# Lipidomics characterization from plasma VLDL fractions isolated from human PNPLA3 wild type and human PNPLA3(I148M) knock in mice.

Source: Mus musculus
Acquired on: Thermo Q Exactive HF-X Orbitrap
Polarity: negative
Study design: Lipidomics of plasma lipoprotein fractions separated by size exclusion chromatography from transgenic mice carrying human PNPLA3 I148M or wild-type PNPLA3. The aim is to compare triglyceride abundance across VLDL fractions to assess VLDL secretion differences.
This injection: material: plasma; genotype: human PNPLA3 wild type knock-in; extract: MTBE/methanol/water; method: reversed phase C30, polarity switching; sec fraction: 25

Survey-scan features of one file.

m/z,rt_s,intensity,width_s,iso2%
362.9415,814,7.0e4,24,-
353.9548,814,7.0e4,18,-
224.8627,815,1.3e5,29,-
228.9052,816,1.7e5,5,-
227.0280,816,8.4e4,7,-
384.9484,816,6.9e4,25,-
331.9731,817,1.2e5,37,-
248.8311,817,1.0e5,14,-
294.9538,817,8.7e4,29,-
467.9485,817,6.1e4,11,-
296.9819,820,2.4e5,38,-
452.9232,820,1.0e5,36,-
878.5931,820,1.0e5,9,-
542.8537,820,6.4e4,12,-
378.9187,821,1.9e5,36,-
403.0930,821,8.4e4,30,-
411.3852,822,6.1e4,8,-
356.9012,823,3.0e5,8,-
560.8760,823,2.9e5,7,-
352.8544,823,1.6e5,7,-
562.8739,823,1.4e5,7,-
312.9111,823,1.3e5,35,-
248.7303,823,8.5e4,13,-
786.5663,823,7.8e4,6,-
232.9319,823,6.7e4,12,-
225.8970,824,1.1e5,5,-
842.5895,825,9.3e4,11,-
301.1151,825,6.9e4,11,-
301.5262,825,6.6e4,22,-
238.0078,826,9.0e4,40,-
231.1102,827,6.1e4,7,-
337.9063,827,9.9e4,89,-
702.5088,827,7.4e4,9,-
248.8290,828,9.6e4,17,-
758.6508,829,1.0e5,19,-
249.0233,830,1.4e5,94,-
582.5107,830,1.0e5,5,-
540.9242,831,8.3e4,14,-
357.1528,831,7.9e4,17,-
353.9547,831,6.7e4,12,-
292.0902,832,6.6e4,11,-
663.5697,833,2.9e5,19,-
757.6477,833,1.6e5,16,-
304.9144,833,8.1e4,42,-
202.9178,833,7.2e4,44,-
840.9468,833,6.8e4,14,-
719.5869,833,6.2e4,6,-
498.7851,834,1.1e5,7,-
446.9064,834,1.0e5,47,-
358.8992,835,1.3e5,9,-
231.1101,835,7.1e4,25,-
350.8676,836,1.1e5,19,-
904.6089,837,1.3e5,9,-
249.1171,837,9.4e4,41,-
232.9318,837,9.2e4,5,-
542.8534,837,6.7e4,5,-
313.0465,838,6.8e4,12,-
248.8958,839,2.4e5,15,-
1014.5678,839,1.6e5,9,-
248.8275,839,1.0e5,48,-
280.0899,840,1.2e5,28,-
514.8945,840,8.9e4,8,-
1082.5548,840,8.0e4,5,-
346.9974,840,7.3e4,21,-
505.9034,840,6.3e4,4,-
453.1362,840,6.0e4,8,-
788.5825,841,1.7e5,14,-
331.9730,841,1.0e5,21,-
634.8809,841,9.4e4,39,-
818.5715,841,8.5e4,5,-
358.0861,841,7.9e4,28,-
219.6486,841,7.0e4,7,-
248.9389,842,3.0e5,9,-
666.5109,842,9.5e4,36,-
735.5828,842,8.3e4,6,-
846.5498,843,1.2e5,11,-
216.1177,843,8.1e4,7,-
304.1268,843,7.3e4,9,-
632.8831,843,6.5e4,6,-
562.8745,844,1.1e5,11,-
411.3850,844,1.0e5,62,-
698.5148,844,1.0e5,7,-
399.1500,844,7.3e4,32,-
327.0927,844,6.6e4,23,-
688.7853,844,6.2e4,10,-
854.5936,845,2.5e5,7,-
248.9493,845,2.4e5,61,-
724.5302,845,1.5e5,9,-
899.5677,845,1.1e5,7,-
250.1590,845,9.2e4,40,-
794.6338,845,7.4e4,17,-
355.1240,845,6.7e4,14,-
668.8423,845,6.3e4,8,-
492.8560,846,8.7e4,15,-
658.8203,846,8.1e4,14,-
480.9608,846,8.0e4,24,-
584.8418,846,8.0e4,8,-
231.0483,846,7.9e4,51,-
744.5561,847,1.6e5,10,-
772.9590,847,1.4e5,10,-
290.1194,847,1.1e5,39,-
460.8920,847,9.6e4,9,-
372.1268,847,9.2e4,67,-
230.0975,847,9.1e4,43,-
534.8671,847,8.1e4,34,-
201.3953,847,7.6e4,13,-
504.8784,847,6.7e4,9,-
330.1120,848,2.5e5,54,-
369.1030,848,1.9e5,26,-
443.1513,848,1.7e5,27,-
887.5894,848,1.4e5,11,-
844.9482,848,8.2e4,24,-
600.9197,848,7.5e4,7,-
201.1500,849,1.4e5,13,-
586.8382,849,1.2e5,27,-
331.1128,849,1.1e5,37,-
219.0983,849,7.7e4,17,-
472.9108,849,7.1e4,18,-
201.1440,850,2.0e5,11,-
1008.5410,850,1.4e5,14,-
556.8715,850,1.1e5,14,-
257.1255,850,9.6e4,6,-
506.8726,850,9.2e4,48,-
548.9484,850,8.4e4,29,-
587.9073,850,8.2e4,18,-
1023.5650,850,6.2e4,7,-
842.5933,850,6.0e4,9,-
303.9140,851,1.2e5,18,-
1076.5285,851,9.1e4,13,-
301.1151,851,8.9e4,20,-
385.1345,851,8.5e4,21,-
638.8128,851,7.4e4,12,-
940.5526,851,2.6e5,12,-
794.5488,851,1.4e5,14,-
358.8994,851,1.4e5,13,-
224.8606,851,1.4e5,10,-
934.5364,851,1.3e5,9,-
540.9239,851,1.0e5,21,-
245.9889,851,8.5e4,19,-
294.1793,851,7.5e4,13,-
201.4005,851,7.3e4,13,-
236.1057,851,6.9e4,13,-
777.6362,851,6.8e4,24,-
808.5894,852,1.1e5,11,-
357.1527,852,9.9e4,9,-
341.1082,852,9.3e4,20,-
1002.5217,852,7.9e4,7,-
508.8696,852,7.1e4,10,-
301.5267,852,6.2e4,22,-
474.9073,852,6.1e4,9,-
554.9392,854,8.7e4,36,-
278.1109,854,6.3e4,7,-
344.0909,855,9.2e4,82,-
827.6303,856,1.3e5,10,-
229.1077,856,6.8e4,17,-
428.1018,856,6.6e4,9,-
384.9357,857,2.1e5,9,-
735.5823,857,9.3e4,10,-
294.9537,858,9.6e4,8,-
838.9483,858,7.2e4,8,-
514.8944,858,6.1e4,8,-
413.0906,858,9.4e4,85,-
239.9027,858,6.7e4,5,-
452.9233,858,6.1e4,10,-
212.9105,859,2.1e5,7,-
352.8540,859,1.7e5,6,-
455.1515,859,1.4e5,39,-
238.0076,859,6.8e4,18,-
598.9216,859,6.1e4,18,-
582.9093,860,1.1e5,70,-
492.8561,860,1.0e5,31,-
794.6333,860,8.8e4,8,-
584.8411,860,8.5e4,27,-
244.1067,860,7.1e4,42,-
600.9189,860,6.2e4,9,-
616.8703,861,8.2e4,61,-
494.8530,861,7.0e4,27,-
504.8788,861,6.4e4,15,-
427.1562,862,1.5e5,52,-
466.9448,862,1.4e5,31,-
483.4427,862,1.1e5,49,-
486.9522,862,9.7e4,46,-
499.4361,862,8.6e4,51,-
506.8971,863,2.5e5,26,-
608.8462,863,1.8e5,51,-
814.6011,863,1.6e5,36,-
801.6142,863,1.4e5,9,-
508.8938,863,1.2e5,25,-
534.9313,863,1.2e5,31,-
232.9319,863,9.1e4,15,-
1059.5597,863,7.9e4,9,-
490.8588,863,7.9e4,37,-
470.9128,863,6.7e4,11,-
540.8352,863,6.3e4,6,-
517.9224,863,6.3e4,12,-
552.8772,864,2.6e5,26,-
538.8611,864,2.4e5,43,-
887.5665,864,2.2e5,7,-
770.9617,864,1.7e5,22,-
500.9067,864,1.6e5,14,-
